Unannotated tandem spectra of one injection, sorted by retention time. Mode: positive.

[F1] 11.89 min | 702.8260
94.0153 ... 2
158.9625 ... 9
216.9228 ... 2
226.9502 ... 100
227.9514 ... 5
228.9536 ... 2
244.9609 ... 2
294.9353 ... 8
295.9379 ... 2
326.9008 ... 1
362.9237 ... 26
363.9267 ... 3
367.3136 ... 2
368.3289 ... 2
381.2624 ... 1
430.9107 ... 11
437.2235 ... 2
498.8983 ... 2
499.8931 ... 1
566.8885 ... 1
635.8801 ... 1
700.5373 ... 1

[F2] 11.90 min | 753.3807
158.9644 ... 26
200.9515 ... 23
226.9507 ... 96
265.9639 ... 16
295.9481 ... 17
430.9111 ... 18
447.9162 ... 16
462.8735 ... 16
498.8981 ... 18
524.8900 ... 21
540.8865 ... 17
559.1447 ... 18
570.8715 ... 17
662.8124 ... 17
685.3554 ... 16
685.4357 ... 100
685.5430 ... 17
686.4315 ... 90
687.4420 ... 35
709.3777 ... 45
710.3651 ... 26
711.3791 ... 32

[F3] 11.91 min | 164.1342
103.0538 ... 6
119.0733 ... 11
120.0816 ... 25
121.0899 ... 15
134.0964 ... 100
135.1046 ... 50
136.0755 ... 8
136.1082 ... 15
146.0968 ... 8
148.1133 ... 33
149.1209 ... 11
150.1196 ... 11
153.0723 ... 9

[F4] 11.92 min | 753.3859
158.9683 ... 17
159.9989 ... 16
226.9504 ... 51
258.8990 ... 15
265.9608 ... 51
270.9713 ... 18
294.9280 ... 15
336.9243 ... 14
352.9103 ... 17
401.9409 ... 16
430.8513 ... 20
430.9114 ... 25
438.3983 ... 15
469.9178 ... 25
487.4436 ... 14
554.4733 ... 15
685.4332 ... 83
686.4455 ... 100
687.4408 ... 23
688.4402 ... 15
709.3856 ... 23
711.3862 ... 33

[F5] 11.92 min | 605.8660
108.9460 ... 22
125.0980 ... 18
129.9869 ... 26
158.9651 ... 65
197.9751 ... 16
200.9523 ... 100
206.1267 ... 18
226.9539 ... 75
230.9385 ... 18
242.9225 ... 20
265.1227 ... 27
265.9588 ... 99
266.9633 ... 19
270.9811 ... 16
298.9133 ... 29
301.2262 ... 17
327.2292 ... 32
336.9306 ... 23
362.9193 ... 27
379.8882 ... 20
387.1608 ... 16
424.8576 ... 17

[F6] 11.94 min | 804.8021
136.1206 ... 17
158.9643 ... 31
200.9522 ... 11
226.9530 ... 100
228.9483 ... 14
294.9421 ... 48
331.9963 ... 10
362.9320 ... 28
363.9219 ... 10
430.9149 ... 40
469.9342 ... 14
503.0541 ... 11
537.9286 ... 21
539.6194 ... 13
566.8876 ... 10
567.8956 ... 11
634.8807 ... 23
635.8964 ... 10
702.8642 ... 24
740.5428 ... 11
770.8646 ... 27
802.1036 ... 12

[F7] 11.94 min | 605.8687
129.9902 ... 55
130.9942 ... 19
158.9623 ... 24
197.9701 ... 13
197.9897 ... 14
200.9525 ... 100
226.9510 ... 66
265.9645 ... 69
266.9734 ... 28
267.9741 ... 17
294.9254 ... 14
327.2254 ... 46
336.9319 ... 29
354.9046 ... 13
362.9261 ... 26
372.8678 ... 14
373.9369 ... 13
378.9275 ... 13
429.1005 ... 13
430.9204 ... 13
434.8790 ... 13
563.4027 ... 17

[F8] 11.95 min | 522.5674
121.1001 ... 33
124.0415 ... 53
147.1171 ... 49
158.9673 ... 53
183.9818 ... 31
184.9819 ... 19
200.9560 ... 69
209.0846 ... 22
216.2003 ... 41
226.2551 ... 45
226.9561 ... 95
230.9250 ... 40
242.9324 ... 30
270.3103 ... 100
303.0448 ... 39
325.1351 ... 39
336.9281 ... 20
351.1764 ... 30
358.3585 ... 31
444.9596 ... 28
519.1566 ... 26
519.8778 ... 31

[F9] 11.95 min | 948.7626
158.9627 ... 51
200.9635 ... 15
226.9545 ... 100
258.9073 ... 14
294.9411 ... 30
409.1517 ... 14
430.9132 ... 21
472.8990 ... 17
498.9007 ... 16
540.8857 ... 20
608.8826 ... 19
608.9183 ... 29
735.4823 ... 18
744.8814 ... 23
763.8378 ... 16
770.8613 ... 20
809.8724 ... 14
812.8692 ... 19
814.9209 ... 18
838.8185 ... 15
864.8457 ... 15
945.5332 ... 15

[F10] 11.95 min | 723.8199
158.9666 ... 30
200.9586 ... 9
226.9526 ... 37
294.9381 ... 9
362.9239 ... 9
404.9137 ... 12
430.9231 ... 19
451.2198 ... 8
473.5008 ... 9
474.9483 ... 9
498.9078 ... 17
537.9241 ... 9
540.8918 ... 8
541.3544 ... 9
566.9044 ... 8
608.8783 ... 11
634.8920 ... 15
664.4597 ... 10
685.4451 ... 100
685.5812 ... 11
686.4448 ... 24
691.0061 ... 8

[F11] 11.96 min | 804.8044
137.1157 ... 15
158.9666 ... 39
226.9513 ... 100
227.9567 ... 15
265.9559 ... 21
348.2204 ... 14
352.8968 ... 14
362.9323 ... 50
422.8844 ... 15
430.9157 ... 48
469.2779 ... 15
498.9016 ... 46
530.0309 ... 14
530.9863 ... 17
532.8599 ... 15
566.8974 ... 27
617.4217 ... 14
620.9874 ... 15
634.8871 ... 39
666.8556 ... 19
702.8777 ... 22
770.8449 ... 30

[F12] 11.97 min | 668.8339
158.9656 ... 31
159.9618 ... 11
226.9541 ... 100
227.9579 ... 9
242.9285 ... 8
294.9421 ... 14
327.8923 ... 9
362.9284 ... 42
364.9276 ... 12
378.9206 ... 10
397.9902 ... 8
430.9196 ... 61
431.9238 ... 8
432.9086 ... 14
434.4296 ... 8
498.9050 ... 28
540.8945 ... 8
558.8517 ... 8
566.8974 ... 31
567.9119 ... 8
591.4664 ... 10
634.8918 ... 11

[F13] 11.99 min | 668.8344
132.9848 ... 12
158.9654 ... 55
200.9538 ... 14
226.9516 ... 100
227.9543 ... 23
260.9013 ... 11
265.9727 ... 13
294.9364 ... 28
326.9370 ... 13
362.9276 ... 44
363.9331 ... 13
378.8962 ... 13
383.2085 ... 12
428.3685 ... 14
430.9167 ... 91
446.1290 ... 14
488.8863 ... 14
498.8929 ... 68
533.5043 ... 12
566.9019 ... 34
634.7789 ... 12
634.8943 ... 25

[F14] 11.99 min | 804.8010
121.0841 ... 14
156.9875 ... 21
158.9626 ... 41
226.9534 ... 100
265.9629 ... 14
289.1674 ... 17
294.9413 ... 31
362.9289 ... 86
363.9424 ... 15
369.2046 ... 15
404.9153 ... 22
430.9155 ... 86
432.9293 ... 15
447.3825 ... 18
490.8709 ... 17
498.8936 ... 25
559.5278 ... 16
566.8888 ... 57
566.9525 ... 17
634.8780 ... 20
702.8690 ... 19
770.8576 ... 46

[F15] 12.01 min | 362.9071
90.9754 ... 13
158.9637 ... 100
226.9539 ... 32
227.0231 ... 10
229.0366 ... 5
230.0600 ... 18
230.0920 ... 6
231.0671 ... 9
232.0584 ... 6
233.0660 ... 7
240.0524 ... 8
242.0628 ... 7
273.1142 ... 13
303.1357 ... 9
334.1108 ... 8
345.2462 ... 11
348.2480 ... 3
361.1826 ... 9

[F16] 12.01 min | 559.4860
135.0002 ... 21
158.9630 ... 41
163.9345 ... 18
214.9652 ... 21
216.9219 ... 20
226.9505 ... 100
230.9350 ... 23
235.2923 ... 19
242.9240 ... 21
268.9402 ... 16
279.2094 ... 21
280.9814 ... 16
284.9114 ... 19
285.1130 ... 27
290.1726 ... 30
298.9191 ... 22
353.0978 ... 24
445.3797 ... 21
453.1752 ... 17
543.3657 ... 22
556.3718 ... 26
556.9352 ... 19

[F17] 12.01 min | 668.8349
129.9882 ... 10
158.9638 ... 35
226.9542 ... 100
243.9425 ... 12
287.7706 ... 10
294.9312 ... 21
331.2323 ... 10
362.9269 ... 60
363.9273 ... 17
379.9107 ... 10
430.9120 ... 39
462.8739 ... 11
498.9052 ... 32
500.9093 ... 12
502.8848 ... 11
515.8831 ... 14
530.8802 ... 12
566.8920 ... 28
599.0959 ... 12
601.1436 ... 14
634.8671 ... 14
666.5484 ... 11

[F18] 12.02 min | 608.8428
158.9645 ... 25
200.9535 ... 46
226.9504 ... 28
242.9274 ... 14
253.1001 ... 13
265.9597 ... 68
268.9662 ... 13
270.9642 ... 22
295.9438 ... 15
296.2350 ... 14
327.2322 ... 16
335.2868 ... 13
336.9296 ... 100
362.9239 ... 15
380.9433 ... 15
403.9495 ... 14
404.9083 ... 45
430.9083 ... 23
447.8855 ... 15
472.9005 ... 39
606.5340 ... 34
606.8955 ... 14

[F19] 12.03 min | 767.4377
158.9638 ... 12
175.9486 ... 5
226.7915 ... 4
226.9569 ... 100
284.9550 ... 4
294.9447 ... 21
362.9343 ... 29
381.3056 ... 4
430.9246 ... 34
430.9802 ... 4
431.9330 ... 7
432.9243 ... 4
447.9178 ... 5
489.2878 ... 4
498.9144 ... 10
500.9164 ... 4
539.3635 ... 5
560.5327 ... 4
566.9001 ... 10
634.9037 ... 7
699.6749 ... 5
702.8871 ... 6

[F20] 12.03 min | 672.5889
117.9341 ... 10
129.9887 ... 18
158.9690 ... 20
160.9780 ... 9
197.9827 ... 11
200.9537 ... 21
226.9581 ... 100
230.9555 ... 11
245.9821 ... 9
264.9436 ... 10
265.9679 ... 49
294.9484 ... 18
336.9283 ... 39
336.9525 ... 11
362.9387 ... 24
401.9533 ... 30
413.2679 ... 10
423.9277 ... 11
430.9240 ... 17
621.0426 ... 10
648.1236 ... 14
666.3428 ... 10

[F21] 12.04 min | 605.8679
129.9918 ... 40
130.9254 ... 15
135.0588 ... 23
137.0575 ... 22
158.9667 ... 28
174.9390 ... 15
197.9820 ... 19
199.2321 ... 19
200.9569 ... 100
226.9593 ... 57
242.9414 ... 15
259.1447 ... 22
265.9677 ... 55
266.9676 ... 17
269.9493 ... 16
282.3205 ... 15
298.9213 ... 16
437.1970 ... 15
443.3720 ... 16
498.2741 ... 15
568.7328 ... 22
589.4841 ... 19

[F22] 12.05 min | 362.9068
90.9860 ... 30
149.1296 ... 8
158.9754 ... 100
159.9749 ... 5
160.9758 ... 8
212.0668 ... 8
218.0498 ... 10
225.0407 ... 7
226.9708 ... 33
230.0762 ... 20
231.0727 ... 7
231.1060 ... 9
232.0769 ... 14
238.0680 ... 6
240.0712 ... 18
249.1696 ... 6
268.3265 ... 10
269.3187 ... 7
304.2258 ... 6
345.2638 ... 10
361.1482 ... 6
361.1974 ... 12

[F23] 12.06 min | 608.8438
129.9953 ... 13
158.9821 ... 31
196.1219 ... 16
200.9679 ... 100
226.9680 ... 50
242.9423 ... 21
265.1284 ... 15
265.9854 ... 74
268.9955 ... 15
336.9508 ... 63
337.1905 ... 18
338.9690 ... 14
339.0533 ... 14
355.9589 ... 14
362.9448 ... 13
363.1897 ... 14
404.9464 ... 58
430.9436 ... 20
447.9314 ... 13
472.9312 ... 13
583.9305 ... 16
606.5766 ... 14

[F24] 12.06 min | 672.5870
90.9814 ... 10
136.1242 ... 10
158.9768 ... 29
197.9854 ... 11
200.9660 ... 9
221.9908 ... 8
226.9677 ... 84
265.9797 ... 100
300.9128 ... 9
301.2443 ... 9
329.2705 ... 8
334.9977 ... 9
336.9548 ... 11
338.9640 ... 10
362.9471 ... 27
363.9563 ... 10
422.9615 ... 10
430.9460 ... 25
437.2173 ... 8
447.9398 ... 8
498.9252 ... 11
524.9282 ... 9

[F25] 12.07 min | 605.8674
90.9844 ... 13
129.9948 ... 16
158.9750 ... 35
174.9502 ... 12
196.0578 ... 11
197.9964 ... 27
200.9677 ... 71
226.9689 ... 100
265.9819 ... 60
274.1941 ... 12
280.0017 ... 12
294.9546 ... 21
327.2506 ... 25
336.9510 ... 19
337.9584 ... 13
362.9501 ... 28
404.9513 ... 14
405.0394 ... 11
406.9965 ... 12
418.2757 ... 11
419.3224 ... 11
603.3458 ... 11

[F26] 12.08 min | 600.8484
158.9866 ... 20
226.9799 ... 100
227.9830 ... 15
258.9908 ... 8
264.9697 ... 9
265.9944 ... 9
294.9716 ... 14
326.9416 ... 8
327.2673 ... 9
336.9696 ... 8
341.1732 ... 9
352.9487 ... 8
362.9698 ... 43
363.9742 ... 11
430.9648 ... 72
431.9693 ... 10
465.2659 ... 9
468.3624 ... 10
498.9624 ... 10
541.9573 ... 10
566.9526 ... 13
597.6642 ... 7

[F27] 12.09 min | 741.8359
90.9859 ... 19
120.9824 ... 21
150.1498 ... 21
158.9827 ... 31
200.9746 ... 43
226.9792 ... 100
265.9923 ... 76
294.9746 ... 35
300.1236 ... 17
313.3099 ... 19
335.0105 ... 21
336.9707 ... 39
362.9729 ... 33
364.0007 ... 20
401.9873 ... 28
404.9562 ... 43
430.9621 ... 33
431.9735 ... 20
433.2808 ... 61
672.7106 ... 31
673.6971 ... 29
674.7137 ... 20

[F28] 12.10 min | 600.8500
158.9908 ... 37
216.9617 ... 6
226.9901 ... 100
227.9836 ... 8
228.0075 ... 10
228.9974 ... 7
259.9557 ... 7
294.9909 ... 7
299.9626 ... 6
352.9474 ... 6
362.9876 ... 49
363.0358 ... 7
364.0262 ... 7
394.9485 ... 7
430.8909 ... 6
430.9879 ... 36
431.9877 ... 7
462.9865 ... 6
498.9883 ... 12
558.6426 ... 6
566.9802 ... 8
566.9918 ... 7

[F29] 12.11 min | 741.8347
130.0092 ... 19
158.9949 ... 23
200.9868 ... 56
226.9904 ... 100
266.0070 ... 56
267.0082 ... 30
269.0056 ... 18
294.9869 ... 25
334.0004 ... 16
336.9831 ... 36
352.2224 ... 18
354.9595 ... 16
368.1237 ... 17
402.0021 ... 18
404.9827 ... 30
418.4186 ... 17
472.9866 ... 22
499.9865 ... 16
672.7418 ... 55
673.7507 ... 32
674.7576 ... 21
708.6090 ... 17

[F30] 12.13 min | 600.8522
135.0163 ... 8
158.9809 ... 36
226.9753 ... 100
227.9800 ... 12
258.9250 ... 9
259.1588 ... 8
272.1464 ... 9
294.9655 ... 18
326.9254 ... 9
332.9999 ... 8
336.2219 ... 8
362.9624 ... 41
363.9661 ... 14
394.9194 ... 8
430.9589 ... 17
431.9738 ... 8
434.9486 ... 10
498.9579 ... 20
514.9418 ... 8
566.9619 ... 9
582.6022 ... 8
597.6576 ... 10

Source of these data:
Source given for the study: Scleractinia
Instrument: maXis
Preparation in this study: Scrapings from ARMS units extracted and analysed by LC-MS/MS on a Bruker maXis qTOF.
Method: maXis qTOF LC-MS
Material: ARMS unit scrapings
Setting: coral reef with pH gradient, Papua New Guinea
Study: Papua New Guinea pH gradient ARMS
